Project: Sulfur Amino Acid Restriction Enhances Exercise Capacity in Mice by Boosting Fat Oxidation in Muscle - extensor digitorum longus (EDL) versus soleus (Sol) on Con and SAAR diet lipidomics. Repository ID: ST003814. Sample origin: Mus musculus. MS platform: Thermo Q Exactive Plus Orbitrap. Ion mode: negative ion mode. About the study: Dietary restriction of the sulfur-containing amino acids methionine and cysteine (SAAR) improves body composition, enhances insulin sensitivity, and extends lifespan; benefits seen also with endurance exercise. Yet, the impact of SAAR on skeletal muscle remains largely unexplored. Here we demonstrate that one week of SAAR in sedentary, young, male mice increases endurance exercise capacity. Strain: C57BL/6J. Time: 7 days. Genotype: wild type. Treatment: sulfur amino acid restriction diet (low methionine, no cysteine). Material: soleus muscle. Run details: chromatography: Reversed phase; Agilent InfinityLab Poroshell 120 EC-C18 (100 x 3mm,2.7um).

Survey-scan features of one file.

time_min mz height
6.19 695.275 7.2e4
6.19 742.123 6.8e4
6.19 744.121 6.8e4
6.19 425.219 6.3e4
6.19 357.853 5.4e4
6.19 331.192 5.0e4
6.19 492.209 4.8e4
6.19 534.301 4.7e4
6.22 499.196 1.6e5
6.22 663.285 9.7e4
6.22 642.299 7.8e4
6.22 694.297 7.7e4
6.22 465.190 7.4e4
6.22 580.262 5.1e4
6.22 580.304 5.1e4
6.22 635.292 4.9e4
6.24 635.330 1.4e5
6.24 637.309 1.2e5
6.24 510.220 1.2e5
6.24 621.239 1.0e5
6.24 861.435 1.0e5
6.24 624.291 1.0e5
6.24 345.229 9.1e4
6.24 597.272 9.0e4
6.24 670.084 7.7e4
6.24 785.381 7.5e4
6.24 553.249 7.4e4
6.24 671.307 7.4e4
6.24 741.265 6.2e4
6.24 561.256 6.0e4
6.24 569.240 5.4e4
6.24 501.234 5.2e4
6.27 477.214 1.1e5
6.27 593.283 9.0e4
6.27 668.086 8.8e4
6.27 550.251 8.7e4
6.27 619.297 8.4e4
6.27 698.327 7.8e4
6.27 693.335 7.1e4
6.27 548.280 6.7e4
6.27 693.370 6.7e4
6.27 552.231 6.2e4
6.27 626.305 6.1e4
6.27 783.403 6.0e4
6.27 666.340 5.1e4
6.29 492.015 1.6e5
6.29 425.159 1.3e5
6.29 711.344 1.0e5
6.29 411.179 8.5e4
6.29 609.313 6.5e4
6.29 658.294 6.5e4
6.29 494.012 6.1e4
6.29 716.336 5.0e4
6.29 667.229 4.7e4
6.31 490.018 1.7e5
6.31 776.356 1.2e5
6.31 399.239 1.2e5
6.31 587.267 6.4e4
6.31 249.150 5.2e4
6.34 749.337 1.3e5
6.34 437.159 7.9e4
6.34 751.338 6.6e4
6.34 309.102 4.7e4
6.36 235.098 1.1e5
6.36 273.171 9.0e4
6.36 547.312 7.4e4
6.36 596.257 6.7e4
6.36 409.164 5.0e4
6.36 606.279 4.9e4
6.38 286.145 1.3e5
6.38 619.335 9.4e4
6.38 697.328 7.9e4
6.38 523.234 7.1e4
6.38 464.178 7.0e4
6.38 597.313 5.7e4
6.38 751.377 5.2e4
6.38 636.331 4.8e4
6.38 577.324 4.6e4
6.41 517.266 1.6e5
6.41 487.256 1.6e5
6.41 771.403 1.3e5
6.41 511.276 1.2e5
6.41 479.215 1.2e5
6.41 834.530 8.3e4
6.41 559.276 8.0e4
6.41 661.306 7.7e4
6.41 663.325 7.3e4
6.41 633.314 6.9e4
6.41 593.319 5.7e4
6.43 531.282 1.7e5
6.43 256.192 1.1e5
6.43 508.010 1.1e5
6.43 589.287 8.7e4
6.43 586.273 8.3e4
6.43 449.241 7.6e4
6.43 845.439 7.3e4
6.43 691.356 6.1e4
6.43 649.309 6.0e4
6.43 551.307 5.5e4
6.43 603.339 5.0e4
